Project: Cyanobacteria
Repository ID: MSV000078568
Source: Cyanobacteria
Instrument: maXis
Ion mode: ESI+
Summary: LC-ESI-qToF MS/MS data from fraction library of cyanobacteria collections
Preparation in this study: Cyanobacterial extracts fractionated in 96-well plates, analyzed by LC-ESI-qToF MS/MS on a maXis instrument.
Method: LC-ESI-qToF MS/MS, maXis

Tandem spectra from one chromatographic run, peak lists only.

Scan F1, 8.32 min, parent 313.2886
107.964 : 8
122.097 : 8
135.051 : 7
139.826 : 12
158.961 : 7
170.991 : 9
194.125 : 9
231.901 : 7
233.182 : 7
248.900 : 8
249.915 : 7
254.116 : 9
257.246 : 8
258.246 : 8
275.248 : 8
290.169 : 7
311.255 : 100
311.308 : 7

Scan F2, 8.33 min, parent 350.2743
112.024 : 96
137.133 : 81
151.087 : 77
188.832 : 81
218.124 : 81
233.167 : 79
288.926 : 100
313.277 : 73
348.289 : 63

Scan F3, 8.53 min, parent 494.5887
135.112 : 29
158.962 : 30
208.991 : 30
220.937 : 29
249.072 : 32
263.026 : 33
268.288 : 32
279.144 : 30
328.142 : 31
333.189 : 32
336.176 : 100
376.265 : 27
379.276 : 45
425.305 : 29
447.308 : 29
449.259 : 30
459.347 : 28
491.977 : 28

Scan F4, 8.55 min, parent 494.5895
121.105 : 47
144.078 : 65
158.962 : 100
213.074 : 53
229.073 : 66
239.069 : 54
270.335 : 48
288.939 : 71
336.169 : 51
339.289 : 61
373.226 : 58
376.771 : 52
379.279 : 49
380.281 : 58
414.752 : 49
415.361 : 62
423.255 : 61
465.399 : 52

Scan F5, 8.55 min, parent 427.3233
158.964 : 32
161.036 : 30
222.196 : 30
226.950 : 54
241.089 : 33
288.909 : 30
303.268 : 61
304.274 : 36
339.253 : 29
351.302 : 38
358.173 : 47
376.273 : 39
407.299 : 33
410.435 : 35
424.492 : 38
425.283 : 29
425.324 : 100

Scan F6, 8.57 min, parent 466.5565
107.049 : 76
134.091 : 89
212.070 : 76
239.873 : 68
243.282 : 68
251.159 : 67
269.182 : 67
295.198 : 82
302.139 : 68
353.262 : 89
353.315 : 71
354.262 : 65
379.273 : 100
386.816 : 67
420.863 : 67
443.217 : 73
455.185 : 67
464.811 : 79

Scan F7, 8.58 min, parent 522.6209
139.118 : 83
177.106 : 58
211.989 : 57
234.097 : 60
242.990 : 75
249.182 : 65
288.919 : 65
309.202 : 68
326.284 : 80
351.175 : 100
355.875 : 85
419.728 : 69
423.177 : 63
429.832 : 69
474.832 : 63
481.325 : 72
498.493 : 83
519.162 : 60

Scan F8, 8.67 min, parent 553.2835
143.062 : 60
163.074 : 63
207.114 : 69
223.189 : 69
233.115 : 100
235.147 : 75
255.156 : 64
262.927 : 71
287.163 : 60
309.154 : 61
351.246 : 56
439.351 : 63
452.413 : 67
474.296 : 61
533.528 : 57
534.338 : 57
537.494 : 59
551.372 : 69

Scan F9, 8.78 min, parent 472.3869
116.109 : 88
183.079 : 92
226.958 : 73
299.196 : 84
300.323 : 92
302.857 : 82
331.179 : 76
338.961 : 84
355.358 : 100
367.222 : 94
399.327 : 78
455.344 : 73

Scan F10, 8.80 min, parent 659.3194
121.101 : 63
158.962 : 48
165.131 : 48
226.954 : 73
232.120 : 48
275.066 : 66
281.174 : 64
285.022 : 58
355.223 : 59
379.281 : 100
391.171 : 73
397.320 : 60
490.293 : 50
528.863 : 53
623.354 : 63
645.492 : 50
652.387 : 49
657.108 : 50

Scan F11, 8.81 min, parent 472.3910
91.057 : 72
102.974 : 69
125.095 : 60
151.043 : 65
290.932 : 100
321.267 : 65
335.222 : 71
350.139 : 62
359.263 : 71
363.140 : 57
386.168 : 63
428.979 : 57
469.317 : 66
469.544 : 60

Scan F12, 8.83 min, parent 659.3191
172.114 : 55
184.895 : 56
226.948 : 48
338.037 : 56
339.287 : 71
345.177 : 53
355.216 : 100
381.313 : 55
382.314 : 49
391.178 : 56
392.159 : 89
459.817 : 62
480.767 : 63
485.255 : 53
487.859 : 49
495.290 : 70
533.339 : 55
638.326 : 59
